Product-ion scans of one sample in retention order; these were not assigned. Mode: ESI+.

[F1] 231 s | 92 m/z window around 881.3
204.085 100
858.445 41
138.053 34
902.406 33
168.063 32
880.420 26
126.052 23
366.134 21
186.074 21
859.447 19
903.411 16
1123.994 14
881.425 13
1196.523 12
859.892 12
1123.475 11
860.406 10
896.392 8

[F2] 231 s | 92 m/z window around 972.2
204.085 100
138.053 35
168.063 28
186.074 23
126.053 23
366.136 16
205.087 9
144.062 6
1042.465 5
859.897 5
1123.992 5
528.189 5
1123.482 4
1042.961 4
961.437 3
961.937 3
860.399 3
1197.014 3

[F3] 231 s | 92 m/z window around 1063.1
204.084 100
138.053 58
168.063 51
366.137 46
186.073 30
126.053 21
1067.539 10
205.088 8
367.141 6
1068.543 6
528.185 6
144.063 5
169.066 5
139.056 5
859.891 4
961.432 4
1123.987 3
860.401 3

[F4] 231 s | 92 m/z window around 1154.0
204.085 100
138.052 85
168.062 55
366.137 41
332.118 37
1124.501 24
1123.993 24
186.074 23
1042.964 20
528.192 20
1042.459 15
860.413 14
388.118 14
1123.483 14
1119.360 13
126.051 13
1116.447 12
1077.347 12

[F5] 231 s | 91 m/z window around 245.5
286.821 100
281.144 69
287.153 39
280.813 35
222.642 33
415.168 30
281.478 27
260.193 24
397.158 22
347.226 20
223.061 15
301.127 13
147.110 10
267.059 10
287.487 9
398.158 8
286.134 8
110.069 7

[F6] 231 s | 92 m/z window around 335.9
310.137 100
356.519 27
166.083 27
331.524 23
311.139 15
356.853 13
223.105 12
331.858 10
359.191 8
145.058 7
120.078 7
281.048 5
484.740 5
357.187 4
665.340 4
297.079 4
326.113 3
440.238 3

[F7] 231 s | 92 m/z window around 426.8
429.724 100
430.224 43
406.221 43
415.169 15
430.726 14
407.223 10
460.236 9
404.206 8
397.159 7
400.174 6
388.212 5
386.195 5
444.275 5
173.089 4
431.225 4
110.068 4
461.177 3
721.383 3

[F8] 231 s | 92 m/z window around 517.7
496.780 100
534.276 68
497.282 56
534.774 34
523.243 17
441.796 13
538.276 11
778.421 11
665.343 10
484.745 9
535.277 8
545.281 8
497.780 7
697.360 7
488.265 7
442.799 6
505.238 6
482.214 6

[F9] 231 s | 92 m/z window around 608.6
204.084 100
138.052 57
168.062 38
186.072 33
126.052 27
310.135 19
366.138 17
632.360 15
1142.465 13
1142.952 12
811.356 12
657.215 11
1134.965 11
1143.961 11
568.284 10
818.856 10
144.063 9
1053.437 9

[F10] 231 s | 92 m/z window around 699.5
204.084 100
138.053 36
126.052 31
168.063 25
697.362 23
186.072 21
366.134 12
665.344 9
205.086 9
698.362 8
859.893 7
670.381 7
1123.994 7
705.372 6
679.350 6
1197.014 5
1197.531 4
528.188 4

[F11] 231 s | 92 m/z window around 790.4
204.084 100
138.053 64
168.063 43
126.053 37
186.073 31
366.136 23
144.062 9
818.845 9
1134.954 8
205.087 8
1134.468 6
1123.984 5
528.188 5
859.891 4
819.339 4
796.839 4
819.853 4
797.336 4

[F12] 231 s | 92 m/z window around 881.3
204.083 100
138.053 30
168.062 29
858.441 28
126.052 26
902.407 24
880.422 21
186.073 21
366.135 14
859.443 14
903.410 12
859.889 12
860.395 11
1123.985 10
881.426 9
205.087 9
1196.517 8
896.384 8

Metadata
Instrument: TripleTOF 6600
